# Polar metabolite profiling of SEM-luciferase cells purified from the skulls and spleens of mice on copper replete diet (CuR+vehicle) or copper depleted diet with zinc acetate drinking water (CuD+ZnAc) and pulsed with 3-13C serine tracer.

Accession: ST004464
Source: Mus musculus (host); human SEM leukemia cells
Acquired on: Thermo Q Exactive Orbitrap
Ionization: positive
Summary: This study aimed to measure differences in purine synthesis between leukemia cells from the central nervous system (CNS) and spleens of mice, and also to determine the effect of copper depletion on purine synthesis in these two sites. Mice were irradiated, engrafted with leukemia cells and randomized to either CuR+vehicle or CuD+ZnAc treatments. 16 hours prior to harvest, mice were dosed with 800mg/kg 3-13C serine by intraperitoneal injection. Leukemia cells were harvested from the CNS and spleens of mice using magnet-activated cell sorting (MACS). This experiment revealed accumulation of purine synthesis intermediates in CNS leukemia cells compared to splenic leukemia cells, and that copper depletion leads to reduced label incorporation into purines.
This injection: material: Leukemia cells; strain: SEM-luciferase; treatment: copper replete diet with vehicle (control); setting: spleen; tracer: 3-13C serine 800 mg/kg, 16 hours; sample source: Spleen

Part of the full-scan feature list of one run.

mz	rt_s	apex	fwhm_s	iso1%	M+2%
164.006	882	5.2e4	34	-	-
199.169	882	4.7e4	6	-	-
283.181	882	4.4e4	9	-	-
339.248	883	4.7e4	9	-	-
709.758	884	6.2e4	15	-	-
288.218	884	5.3e4	12	-	-
206.065	884	4.4e4	19	-	-
240.155	886	6.1e4	22	-	-
189.134	887	2.7e5	25	-	-
183.964	887	7.3e4	85	-	-
118.082	888	9.3e4	53	-	-
238.103	888	5.5e4	14	-	-
168.945	888	5.5e4	51	-	-
192.101	888	4.4e4	13	-	-
121.039	892	5.9e4	14	-	-
214.982	892	5.1e4	9	-	-
178.158	892	4.4e4	7	-	-
101.115	894	6.8e4	128	-	-
399.372	894	5.7e4	12	-	-
238.139	894	5.5e4	6	-	-
145.985	894	5.4e4	13	-	-
151.086	894	4.4e4	13	-	-
710.045	895	7.1e4	19	-	-
337.198	895	5.4e4	9	-	-
150.091	895	5.0e4	15	-	-
415.367	896	5.4e4	25	-	-
302.221	896	4.8e4	9	-	-
288.218	896	4.8e4	7	-	-
439.356	897	4.8e4	7	-	-
147.091	897	4.8e4	17	-	-
796.510	899	4.4e4	19	-	-
172.115	900	4.9e4	15	-	-
166.049	900	4.5e4	12	-	-
226.104	902	5.1e4	11	-	-
95.060	902	4.9e4	21	-	-
137.070	903	6.3e4	24	-	-
183.137	903	5.0e4	8	-	-
182.077	905	6.2e4	59	-	-
365.087	906	5.8e4	28	-	-
162.091	906	5.8e4	48	-	-
176.055	907	5.2e4	8	-	-
145.133	908	6.0e4	37	-	-
287.243	908	5.7e4	19	-	-
386.143	908	4.7e4	5	-	-
200.091	909	5.0e4	12	-	-
307.255	909	4.7e4	22	-	-
240.118	909	4.6e4	12	-	-
140.106	910	6.9e4	90	-	-
337.198	910	4.4e4	12	-	-
184.169	912	5.2e4	19	-	-
280.181	912	4.9e4	31	-	-
258.199	912	4.5e4	12	-	-
170.153	913	6.4e4	9	-	-
189.195	913	5.9e4	8	-	-
169.133	913	5.4e4	22	-	-
301.129	913	5.4e4	14	-	-
123.116	913	5.3e4	15	-	-
171.076	913	5.2e4	65	-	-
238.103	913	5.2e4	26	-	-
155.117	913	5.0e4	6	-	-
456.912	914	1.4e5	21	-	-
119.085	915	2.1e5	105	-	-
429.976	915	8.5e4	22	-	-
97.076	915	5.3e4	18	-	-
665.432	916	5.5e4	19	-	-
72.044	916	5.3e4	19	-	-
145.985	916	5.1e4	14	-	-
229.175	916	5.0e4	43	-	-
272.214	916	4.7e4	13	-	-
252.117	916	4.7e4	15	-	-
434.931	919	7.0e4	15	-	-
155.044	919	5.9e4	53	-	-
181.060	919	5.0e4	15	-	-
166.049	919	4.7e4	7	-	-
89.071	919	4.6e4	9	-	-
554.872	920	6.8e4	12	-	-
207.122	920	6.2e4	22	-	-
675.643	920	5.6e4	12	-	-
88.021	921	6.8e4	224	-	-
178.158	921	5.1e4	15	-	-
421.313	922	6.0e4	61	-	-
267.076	922	5.7e4	28	-	-
137.070	922	5.7e4	14	-	-
183.101	922	5.7e4	25	-	-
274.986	922	5.7e4	26	-	-
152.034	922	5.5e4	38	-	-
227.125	922	5.1e4	12	-	-
371.308	922	5.0e4	7	-	-
709.759	923	7.5e4	20	-	-
282.123	923	6.2e4	44	-	-
244.927	925	5.8e4	79	-	-
166.097	925	5.3e4	13	-	-
325.207	926	6.4e4	8	-	-
176.055	926	5.3e4	11	-	-
252.153	927	5.5e4	25	-	-
200.091	927	5.3e4	14	-	-
123.091	927	5.1e4	13	-	-
356.151	927	5.0e4	18	-	-
129.102	927	4.6e4	27	-	-
256.258	931	5.7e4	14	-	-
710.188	932	9.5e4	30	-	-
202.107	932	5.5e4	32	-	-
337.198	935	5.6e4	15	-	-
234.181	935	4.7e4	14	-	-
371.144	935	4.6e4	9	-	-
709.901	936	1.2e5	19	-	-
280.181	936	5.2e4	24	-	-
162.008	936	4.8e4	5	-	-
146.092	936	4.6e4	17	-	-
156.990	938	6.4e4	113	-	-
165.113	938	5.3e4	12	-	-
173.132	938	5.2e4	18	-	-
280.974	938	4.5e4	17	-	-
100.075	939	7.0e4	129	-	-
256.148	939	6.3e4	39	-	-
300.205	939	6.0e4	9	-	-
121.101	939	5.8e4	6	-	-
152.056	939	5.6e4	11	-	-
296.247	939	5.1e4	11	-	-
297.231	942	6.3e4	55	-	-
710.045	944	9.2e4	40	-	-
370.313	944	8.0e4	137	-	-
145.985	945	6.7e4	41	-	-
250.138	945	5.4e4	12	-	-
665.432	946	6.3e4	25	-	-
181.158	946	5.1e4	18	-	-
183.076	946	5.1e4	13	-	-
270.235	946	4.8e4	14	-	-
366.281	947	8.0e4	163	-	-
272.214	947	6.2e4	19	-	-
277.171	947	6.1e4	17	-	-
270.108	947	5.3e4	8	-	-
151.086	947	5.1e4	18	-	-
165.113	947	4.9e4	12	-	-
119.085	948	2.5e5	35	-	-
709.758	948	9.6e4	17	-	-
315.957	948	6.5e4	7	-	-
316.198	948	5.8e4	12	-	-
476.278	948	5.4e4	15	-	-
197.153	948	5.0e4	9	-	-
183.039	949	8.0e4	103	-	-
283.181	949	7.5e4	125	-	-
675.643	949	6.1e4	25	-	-
123.116	949	5.6e4	26	-	-
512.383	949	5.5e4	13	-	-
191.142	949	5.3e4	9	-	-
301.129	949	5.2e4	17	-	-
309.215	951	6.7e4	14	-	-
245.217	951	5.8e4	12	-	-
489.332	951	5.5e4	12	-	-
204.085	951	5.3e4	22	-	-
145.133	952	7.1e4	26	-	-
214.105	952	6.4e4	28	-	-
472.311	952	5.8e4	24	-	-
188.091	952	5.6e4	34	-	-
226.104	952	5.5e4	27	-	-
324.276	953	7.1e4	143	-	-
182.077	953	5.2e4	14	-	-
283.069	954	7.2e4	81	-	-
137.070	954	6.5e4	38	-	-
268.147	954	6.2e4	17	-	-
70.065	954	6.0e4	6	-	-
372.219	954	5.8e4	15	-	-
577.380	954	5.8e4	7	-	-
147.080	954	5.7e4	11	-	-
115.086	954	5.5e4	27	-	-
288.244	954	5.3e4	9	-	-
141.090	954	5.0e4	17	-	-
798.968	955	9.0e4	35	-	-
164.070	955	6.6e4	112	-	-
213.214	955	6.2e4	50	-	-
278.202	955	6.1e4	29	-	-
140.106	957	5.5e4	7	-	-
180.174	958	6.8e4	83	-	-
252.117	958	6.3e4	28	-	-
171.076	959	6.2e4	89	-	-
173.132	959	5.5e4	6	-	-
119.085	960	2.7e5	5	-	-
196.132	960	6.6e4	232	-	-
710.331	961	9.1e4	7	-	-
421.313	961	8.0e4	57	-	-
243.201	961	8.0e4	102	-	-
301.273	961	7.8e4	128	-	-
254.205	961	7.7e4	117	-	-
468.361	961	6.6e4	50	-	-
246.231	961	6.3e4	34	-	-
207.122	961	5.8e4	33	-	-
172.169	961	5.7e4	11	-	-
214.982	961	5.3e4	12	-	-
89.079	961	5.1e4	8	-	-
72.044	961	4.7e4	17	-	-
752.484	962	7.6e4	22	-	-
139.075	962	6.3e4	50	-	-
184.169	962	5.1e4	5	-	-
710.045	964	1.3e5	32	-	-
365.087	964	6.9e4	15	-	-
709.759	964	6.7e4	8	-	-
202.143	964	6.6e4	89	-	-
313.226	964	6.2e4	9	-	-
282.123	964	6.1e4	64	-	-
